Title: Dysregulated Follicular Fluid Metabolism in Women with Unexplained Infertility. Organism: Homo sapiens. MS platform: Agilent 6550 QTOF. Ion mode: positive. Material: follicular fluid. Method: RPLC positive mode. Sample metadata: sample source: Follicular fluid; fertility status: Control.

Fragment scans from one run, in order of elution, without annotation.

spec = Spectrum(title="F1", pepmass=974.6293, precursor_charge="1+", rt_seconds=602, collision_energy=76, peak_list={582.2390: 354, 581.2386: 688, 526.1732: 375, 525.1749: 660, 469.1066: 210, 393.0811: 687, 337.0185: 999, 329.1347: 154, 295.1027: 199, 181.0206: 235, 175.0124: 487, 151.0117: 383, 141.0721: 189, 132.9994: 151})

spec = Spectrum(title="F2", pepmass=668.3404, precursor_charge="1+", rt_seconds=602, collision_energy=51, peak_list={622.3049: 116, 621.3039: 124, 581.2324: 299, 565.2402: 152, 525.1755: 300, 469.1110: 165, 433.1466: 111, 393.0780: 395, 337.0174: 999, 283.1078: 88, 241.0587: 66, 227.0394: 82, 163.0115: 70, 147.1141: 228})

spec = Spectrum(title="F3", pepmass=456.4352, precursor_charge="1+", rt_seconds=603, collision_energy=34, peak_list={284.2641: 155, 283.2592: 573, 274.2733: 89, 257.2640: 66, 256.2592: 908, 256.2311: 70, 255.2272: 196, 228.2282: 277, 228.1996: 217, 227.1969: 999, 201.2059: 90, 200.1981: 490, 142.1206: 252, 102.0889: 308})

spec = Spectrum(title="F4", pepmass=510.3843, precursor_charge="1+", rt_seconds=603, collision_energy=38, peak_list={185.0730: 33, 184.0705: 415, 181.0208: 47, 166.0600: 155, 135.1146: 56, 127.0590: 33, 124.9975: 285, 105.1099: 38, 104.1053: 999})

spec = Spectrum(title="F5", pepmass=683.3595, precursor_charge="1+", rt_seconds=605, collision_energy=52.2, peak_list={581.2339: 202, 526.1758: 49, 525.1763: 182, 469.1100: 110, 413.0654: 51, 394.0829: 49, 393.0787: 367, 338.0203: 93, 337.0176: 999, 239.0433: 129, 175.0112: 195, 165.0288: 55, 147.1138: 193, 141.0670: 78})

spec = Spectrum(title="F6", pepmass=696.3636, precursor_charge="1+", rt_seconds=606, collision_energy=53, peak_list={581.2335: 134, 525.1725: 243, 469.1098: 149, 394.0827: 65, 393.0791: 508, 338.0235: 56, 337.0184: 999, 239.0428: 106, 227.0420: 76, 163.0120: 102, 161.1293: 61, 151.0127: 50, 147.1146: 345, 141.0672: 113})

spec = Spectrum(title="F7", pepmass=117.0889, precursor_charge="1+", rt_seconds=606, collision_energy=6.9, peak_list={115.0537: 345, 104.0597: 999})

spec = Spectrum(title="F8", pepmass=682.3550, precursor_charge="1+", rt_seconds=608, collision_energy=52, peak_list={581.2887: 63, 581.2372: 234, 525.1804: 169, 469.1132: 61, 449.1384: 52, 413.0496: 180, 393.0799: 322, 337.0193: 999, 260.9854: 97, 239.0447: 211, 201.1235: 50, 163.0129: 100, 161.1289: 159, 147.1172: 195})

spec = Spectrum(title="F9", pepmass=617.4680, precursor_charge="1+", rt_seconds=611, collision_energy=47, peak_list={617.4633: 998, 615.4451: 259, 439.2372: 173, 345.2107: 139, 339.2461: 613, 337.2275: 999, 273.2176: 223, 240.0923: 129, 191.1397: 163, 139.1046: 175, 124.9828: 193, 123.1139: 240, 109.0882: 174, 107.0870: 338})

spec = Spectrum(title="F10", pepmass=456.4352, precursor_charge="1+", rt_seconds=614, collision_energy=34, peak_list={456.4305: 148, 284.2874: 122, 284.2605: 178, 283.2570: 980, 257.2605: 116, 256.2585: 999, 256.2316: 82, 229.2309: 77, 228.2003: 238, 227.1971: 888, 201.1985: 72, 200.1968: 792, 104.1055: 95, 102.0894: 388})

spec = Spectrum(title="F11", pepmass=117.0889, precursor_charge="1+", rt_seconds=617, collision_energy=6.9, peak_list={104.0595: 636, 103.0530: 999})

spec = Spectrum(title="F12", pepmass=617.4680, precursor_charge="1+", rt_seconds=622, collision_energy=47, peak_list={617.4622: 487, 615.4476: 183, 588.3570: 240, 411.3023: 184, 337.2531: 236, 337.2296: 999, 319.2088: 162, 319.1287: 104, 318.1768: 266, 229.1151: 302, 123.1210: 166, 121.0973: 390, 111.0405: 250, 105.0671: 117})

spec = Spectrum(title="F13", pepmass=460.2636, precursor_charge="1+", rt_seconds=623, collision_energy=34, peak_list={191.1992: 39, 157.0961: 36, 152.1467: 39, 149.0955: 37, 135.0775: 208, 121.0972: 42, 120.0875: 167, 119.0835: 999, 117.0686: 34, 115.0358: 52, 109.1005: 44, 107.0837: 196, 105.0674: 63})

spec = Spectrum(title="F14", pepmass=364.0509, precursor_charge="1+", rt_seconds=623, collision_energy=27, peak_list={364.0490: 999, 349.0281: 442, 332.0783: 219, 332.0223: 110, 331.0708: 428, 302.0671: 95, 298.0374: 74, 288.0510: 134, 281.0190: 89, 270.0309: 84, 260.0579: 107, 251.0440: 393, 163.0471: 96, 109.0987: 108})

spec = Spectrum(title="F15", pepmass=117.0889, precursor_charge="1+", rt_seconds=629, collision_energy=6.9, peak_list={115.1249: 121, 115.0501: 144, 104.0631: 999, 102.9222: 640, 102.0444: 730})

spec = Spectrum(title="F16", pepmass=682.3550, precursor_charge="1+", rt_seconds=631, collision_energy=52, peak_list={525.1782: 615, 469.1104: 303, 393.0818: 609, 337.0174: 999, 304.0913: 285, 264.2689: 587, 239.0410: 338, 199.1650: 286, 184.1992: 288, 184.0710: 326, 147.1130: 340, 141.0668: 357, 119.0832: 388, 107.0831: 290})

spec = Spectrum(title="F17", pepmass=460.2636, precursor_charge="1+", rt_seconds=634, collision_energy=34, peak_list={313.2635: 31, 171.1146: 30, 161.1315: 42, 147.0615: 71, 146.9792: 45, 139.1097: 41, 135.0776: 311, 133.0962: 49, 121.0978: 31, 120.0869: 95, 119.0833: 999, 109.0963: 33, 107.0836: 206, 105.0693: 41})

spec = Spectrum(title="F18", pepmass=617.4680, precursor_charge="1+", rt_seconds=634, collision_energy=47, peak_list={569.4391: 869, 509.3458: 917, 475.2976: 705, 321.1908: 674, 245.2196: 924, 227.1949: 773, 212.1558: 690, 154.1226: 999, 123.1133: 644, 119.0820: 876, 111.1135: 892, 110.0991: 776, 107.0832: 972, 102.0890: 959})

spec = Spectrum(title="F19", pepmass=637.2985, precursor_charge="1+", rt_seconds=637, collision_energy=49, peak_list={525.1724: 194, 473.2938: 60, 393.0796: 395, 337.0176: 999, 283.2758: 60, 239.0436: 80, 227.1932: 112, 173.1273: 94, 163.0144: 113, 161.1289: 147, 151.0146: 112, 147.1151: 468, 143.0817: 100, 141.0659: 100})

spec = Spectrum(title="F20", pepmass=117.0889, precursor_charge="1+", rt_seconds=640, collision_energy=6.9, peak_list={115.0534: 999})

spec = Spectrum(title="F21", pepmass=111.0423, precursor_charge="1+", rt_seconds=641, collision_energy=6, peak_list={111.2897: 13, 111.0804: 64, 111.0421: 999, 110.0586: 25})

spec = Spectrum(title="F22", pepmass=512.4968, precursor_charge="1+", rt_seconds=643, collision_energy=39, peak_list={311.2893: 236, 284.2868: 103, 284.2615: 242, 283.2593: 999, 274.2699: 144, 274.2455: 37, 257.2634: 162, 256.2596: 893, 229.2297: 54, 228.2288: 265, 184.0707: 44, 120.0539: 38, 109.0979: 38, 102.0905: 199})

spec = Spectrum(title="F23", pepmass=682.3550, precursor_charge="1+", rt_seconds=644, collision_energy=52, peak_list={495.2665: 195, 393.0817: 647, 363.0688: 188, 337.0164: 418, 323.3037: 176, 264.2662: 525, 239.0411: 181, 184.0703: 999, 147.1135: 221, 144.1108: 208, 125.0003: 199, 121.1002: 253, 119.0838: 660, 119.0601: 190})

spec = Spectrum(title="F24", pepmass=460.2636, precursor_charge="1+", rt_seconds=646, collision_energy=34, peak_list={167.0290: 37, 135.0777: 406, 134.9666: 31, 134.0660: 46, 133.0606: 38, 129.0578: 32, 120.0873: 122, 119.0829: 999, 111.0431: 171, 107.0836: 71})

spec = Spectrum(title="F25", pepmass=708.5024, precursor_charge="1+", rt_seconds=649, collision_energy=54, peak_list={495.2580: 194, 439.1975: 186, 383.1362: 134, 327.0714: 33, 186.0755: 143, 185.0740: 253, 184.0706: 999, 166.0597: 30, 124.9986: 343, 104.1064: 40})

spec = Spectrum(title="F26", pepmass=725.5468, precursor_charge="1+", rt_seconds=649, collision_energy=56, peak_list={496.2646: 188, 440.2082: 170, 439.1966: 244, 283.2599: 161, 227.1954: 121, 184.0702: 501, 147.1115: 128, 146.9785: 999, 133.1079: 148, 121.0982: 143, 119.0824: 130, 109.0989: 187, 107.0831: 136, 104.0972: 172})

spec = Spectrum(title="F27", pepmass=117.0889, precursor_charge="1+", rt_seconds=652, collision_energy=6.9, peak_list={115.0388: 999})

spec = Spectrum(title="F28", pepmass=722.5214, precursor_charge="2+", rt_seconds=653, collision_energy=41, peak_list={607.3834: 87, 551.3193: 231, 496.2616: 38, 495.2596: 521, 439.1953: 115, 383.1334: 68, 185.0740: 103, 184.0699: 999, 184.0459: 31})

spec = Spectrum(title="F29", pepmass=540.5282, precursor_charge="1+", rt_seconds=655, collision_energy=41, peak_list={540.5281: 82, 312.2934: 98, 311.2889: 999, 302.2973: 44, 284.2900: 410, 283.2603: 357, 274.2706: 65, 274.2245: 33, 257.2620: 53, 256.2600: 850, 111.1134: 32, 106.0835: 35, 102.0893: 122})

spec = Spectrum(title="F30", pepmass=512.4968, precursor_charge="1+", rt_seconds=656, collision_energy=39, peak_list={510.4230: 78, 311.2931: 163, 284.3166: 62, 284.2866: 48, 284.2577: 109, 283.2594: 893, 274.2712: 110, 257.2632: 87, 256.2592: 999, 228.2290: 316, 228.2078: 80, 227.1951: 91, 151.1427: 55, 102.0895: 258})

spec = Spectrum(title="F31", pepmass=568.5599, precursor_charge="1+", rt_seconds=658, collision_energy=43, peak_list={568.5627: 42, 312.3217: 342, 312.2953: 36, 311.2903: 999, 302.3005: 115, 284.2904: 865, 283.2577: 438, 282.2718: 34, 258.2694: 44, 149.1260: 64, 102.0892: 421})

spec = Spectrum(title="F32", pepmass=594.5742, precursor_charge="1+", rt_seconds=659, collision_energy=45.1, peak_list={356.3464: 108, 354.3353: 63, 339.3408: 65, 338.3351: 744, 310.3091: 158, 283.2591: 999, 184.0713: 86, 139.1082: 62, 113.1306: 72, 109.0984: 110, 104.1130: 126, 104.1046: 155, 102.0972: 65, 102.0881: 70})

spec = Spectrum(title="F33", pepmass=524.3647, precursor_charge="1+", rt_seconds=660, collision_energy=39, peak_list={341.3022: 31, 266.2724: 33, 199.0340: 33, 185.0652: 41, 184.0701: 999, 166.0610: 82, 124.9963: 165, 106.1088: 44, 105.1072: 59, 105.0676: 51, 104.1052: 853})

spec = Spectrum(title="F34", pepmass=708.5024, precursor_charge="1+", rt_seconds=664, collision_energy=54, peak_list={186.0749: 121, 185.0741: 194, 184.0701: 999, 126.0005: 31, 124.9981: 220, 104.1038: 36})

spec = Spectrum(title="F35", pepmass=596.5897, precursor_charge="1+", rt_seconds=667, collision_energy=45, peak_list={596.5889: 56, 367.3543: 47, 340.3482: 228, 339.3409: 34, 338.3370: 51, 313.3253: 76, 312.3226: 888, 312.2945: 97, 311.2894: 999, 284.2776: 54, 283.2563: 240, 184.0660: 35, 104.1053: 105, 102.0887: 334})

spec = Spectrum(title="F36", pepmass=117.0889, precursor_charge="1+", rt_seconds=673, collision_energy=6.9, peak_list={117.0724: 999})

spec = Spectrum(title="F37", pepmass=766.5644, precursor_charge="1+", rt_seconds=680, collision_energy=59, peak_list={186.0739: 106, 185.0726: 105, 184.0700: 999, 124.9975: 215})

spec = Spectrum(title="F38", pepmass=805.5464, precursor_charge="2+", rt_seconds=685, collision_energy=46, peak_list={621.4756: 98, 186.0745: 45, 185.0741: 59, 184.0699: 999, 146.9787: 109, 124.9986: 35})

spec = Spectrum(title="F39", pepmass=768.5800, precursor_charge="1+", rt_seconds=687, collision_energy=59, peak_list={184.0702: 999, 124.9967: 204, 104.1056: 42})

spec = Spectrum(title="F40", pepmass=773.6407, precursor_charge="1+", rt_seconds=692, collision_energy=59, peak_list={185.0733: 34, 184.0703: 999, 124.9970: 129})

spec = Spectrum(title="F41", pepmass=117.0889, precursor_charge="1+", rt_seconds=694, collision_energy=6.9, peak_list={117.0873: 999})

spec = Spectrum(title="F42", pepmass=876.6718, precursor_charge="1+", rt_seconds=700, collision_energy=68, peak_list={184.0701: 999, 166.0595: 40, 129.0645: 36, 124.9984: 254, 123.1163: 33, 108.0872: 44})

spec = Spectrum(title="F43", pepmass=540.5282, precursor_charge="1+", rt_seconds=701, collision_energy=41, peak_list={540.5292: 58, 312.2969: 43, 311.2901: 931, 302.3028: 88, 285.2981: 63, 284.2888: 300, 283.2686: 388, 283.2365: 44, 282.2755: 341, 274.2683: 103, 257.2646: 66, 256.2591: 999, 133.0814: 43, 102.0896: 339})

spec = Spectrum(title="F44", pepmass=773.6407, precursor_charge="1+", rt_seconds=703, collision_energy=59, peak_list={185.0727: 42, 184.0703: 999, 124.9978: 179})

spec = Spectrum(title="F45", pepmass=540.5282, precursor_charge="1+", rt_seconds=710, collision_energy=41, peak_list={540.5320: 85, 312.2942: 187, 311.2909: 791, 285.2925: 91, 284.2892: 350, 283.2768: 552, 282.2759: 332, 275.2747: 82, 274.2663: 129, 257.2601: 75, 256.2586: 999, 111.1143: 59, 106.0838: 60, 102.0910: 139})

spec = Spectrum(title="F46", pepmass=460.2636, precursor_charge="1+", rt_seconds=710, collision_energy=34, peak_list={222.0791: 31, 147.0602: 34, 136.0811: 34, 135.0782: 256, 120.0885: 170, 119.0832: 999, 117.0535: 38, 111.0413: 163, 107.0833: 167})

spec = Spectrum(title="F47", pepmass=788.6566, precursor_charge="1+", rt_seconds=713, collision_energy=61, peak_list={185.0745: 36, 184.0709: 999, 124.9977: 200})

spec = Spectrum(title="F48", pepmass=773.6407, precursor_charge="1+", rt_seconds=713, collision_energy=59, peak_list={185.0747: 64, 184.0700: 999, 124.9975: 172})

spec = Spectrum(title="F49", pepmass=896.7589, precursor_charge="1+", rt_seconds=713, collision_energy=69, peak_list={288.0039: 121, 266.2680: 105, 265.2670: 125, 264.2632: 999, 237.1073: 208, 223.1245: 127, 184.0698: 494, 159.1115: 135, 146.9783: 199, 145.0976: 104, 124.9984: 376, 114.0889: 175, 109.0985: 253, 107.0836: 149})

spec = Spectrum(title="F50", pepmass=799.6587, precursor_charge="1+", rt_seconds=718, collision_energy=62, peak_list={185.0740: 32, 184.0698: 999, 124.9977: 177, 104.1055: 54})

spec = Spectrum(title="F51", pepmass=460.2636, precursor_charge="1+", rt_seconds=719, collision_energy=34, peak_list={296.0865: 33, 135.0775: 279, 120.0862: 49, 119.0832: 999, 107.0834: 139})

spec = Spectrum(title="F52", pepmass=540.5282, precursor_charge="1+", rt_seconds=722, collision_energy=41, peak_list={540.5267: 42, 312.2917: 204, 311.2897: 855, 284.2895: 304, 283.2770: 659, 283.2578: 431, 282.2745: 517, 281.2887: 69, 274.2701: 228, 258.2712: 45, 257.2610: 93, 256.2593: 999, 176.0149: 31, 102.0893: 243})

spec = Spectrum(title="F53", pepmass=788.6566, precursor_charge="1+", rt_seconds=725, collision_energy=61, peak_list={185.0734: 51, 184.0710: 999, 124.9976: 127, 104.1050: 35})

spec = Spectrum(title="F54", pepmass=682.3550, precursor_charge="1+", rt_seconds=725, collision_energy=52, peak_list={583.2384: 620, 581.2306: 999, 525.1699: 663, 431.1284: 295, 393.0935: 617, 393.0536: 265, 371.1287: 546, 337.0173: 959, 336.0193: 654, 319.8446: 877, 239.0361: 325, 197.1323: 307, 159.1107: 718, 105.0524: 759})

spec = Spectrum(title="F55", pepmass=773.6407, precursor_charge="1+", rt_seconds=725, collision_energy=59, peak_list={186.0743: 32, 185.0728: 44, 184.0706: 999, 124.9984: 189})

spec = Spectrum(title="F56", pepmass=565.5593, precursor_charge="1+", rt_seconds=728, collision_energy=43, peak_list={311.3085: 54, 310.3058: 999, 309.3201: 155, 283.2790: 109, 282.2744: 896, 281.2896: 140, 104.1049: 34})

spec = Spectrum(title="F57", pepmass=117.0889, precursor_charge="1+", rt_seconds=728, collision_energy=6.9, peak_list={117.0873: 999, 103.0496: 490})

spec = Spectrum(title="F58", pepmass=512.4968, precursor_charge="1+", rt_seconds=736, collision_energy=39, peak_list={284.2920: 65, 284.2598: 69, 283.2585: 782, 282.2707: 48, 274.2699: 167, 257.2580: 96, 256.2596: 999, 228.2251: 83, 184.0691: 47, 183.0767: 63, 153.0511: 39, 135.1126: 39, 104.1060: 54, 102.0898: 125})

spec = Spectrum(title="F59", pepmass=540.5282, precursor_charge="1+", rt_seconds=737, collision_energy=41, peak_list={540.5232: 36, 311.2901: 944, 302.3035: 55, 284.2888: 412, 284.2573: 48, 283.2776: 818, 283.2585: 330, 282.2753: 622, 256.2591: 999, 123.0784: 43, 118.0843: 37, 107.0831: 40, 105.0703: 48, 102.0904: 250})

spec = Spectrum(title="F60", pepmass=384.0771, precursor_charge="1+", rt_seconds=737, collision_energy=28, peak_list={200.0345: 196, 153.0748: 77, 152.0666: 53, 139.0553: 81, 138.0524: 999, 136.0369: 39, 107.0710: 77})
